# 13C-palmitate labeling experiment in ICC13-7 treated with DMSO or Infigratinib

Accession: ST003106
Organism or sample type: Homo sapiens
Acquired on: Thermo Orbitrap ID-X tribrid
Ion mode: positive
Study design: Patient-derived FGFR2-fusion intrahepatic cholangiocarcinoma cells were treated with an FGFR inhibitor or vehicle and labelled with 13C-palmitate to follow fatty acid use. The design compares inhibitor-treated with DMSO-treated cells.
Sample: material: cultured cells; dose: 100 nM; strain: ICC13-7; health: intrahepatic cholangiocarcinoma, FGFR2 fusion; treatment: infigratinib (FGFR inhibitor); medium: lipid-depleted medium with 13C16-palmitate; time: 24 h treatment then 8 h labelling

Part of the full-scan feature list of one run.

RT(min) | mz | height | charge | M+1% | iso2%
12.51 | 401.095 | 3.5e4 | - | - | -
12.51 | 427.180 | 3.1e4 | 1 | 17 | -
12.51 | 405.101 | 3.1e4 | 1 | 18 | -
12.51 | 432.170 | 1.9e4 | - | - | -
12.51 | 429.195 | 1.5e4 | 1 | 32 | 30
12.51 | 434.205 | 1.2e4 | - | - | -
12.51 | 426.246 | 9.4e3 | - | - | -
12.51 | 416.214 | 8.2e3 | - | - | -
12.51 | 419.189 | 7.9e3 | - | - | -
12.51 | 423.172 | 6.6e3 | - | - | -
12.51 | 436.085 | 5.9e3 | - | - | -
12.51 | 403.216 | 4.9e3 | - | - | -
12.51 | 403.112 | 4.5e3 | - | - | -
12.51 | 424.663 | 3.8e3 | - | - | -
12.59 | 435.121 | 9.7e4 | 1 | 22 | -
12.59 | 395.154 | 8.5e3 | 1 | 12 | 4
12.59 | 404.082 | 7.3e3 | - | - | -
12.59 | 377.143 | 6.3e3 | 1 | 12 | -
12.59 | 415.130 | 3.4e3 | - | - | -
12.59 | 426.048 | 3.0e3 | - | - | -
12.59 | 391.159 | 1.7e3 | - | - | -
12.59 | 394.158 | 1.3e3 | 1 | 37 | 82
12.67 | 414.100 | 1.8e4 | - | - | -
12.67 | 437.071 | 4.7e3 | - | - | -
12.75 | 404.036 | 1.7e4 | 1 | 7 | 48
12.75 | 404.112 | 1.4e4 | 1 | 19 | -
12.75 | 437.134 | 8.2e3 | 1 | 39 | -
12.75 | 418.052 | 7.3e3 | - | - | -
12.75 | 407.080 | 6.2e3 | - | - | -
12.75 | 430.109 | 5.9e3 | - | - | -
12.75 | 418.110 | 5.4e3 | - | - | -
12.75 | 417.123 | 5.2e3 | - | - | -
12.75 | 435.137 | 5.2e3 | - | - | -
12.75 | 436.131 | 4.7e3 | - | - | -
12.75 | 405.082 | 4.7e3 | - | - | -
12.75 | 403.116 | 3.5e3 | - | - | -
12.75 | 419.996 | 3.3e3 | - | - | -
12.75 | 410.124 | 2.5e3 | - | - | -
12.75 | 409.214 | 2.3e3 | - | - | -
12.83 | 431.119 | 6.1e6 | 1 | 11 | 2
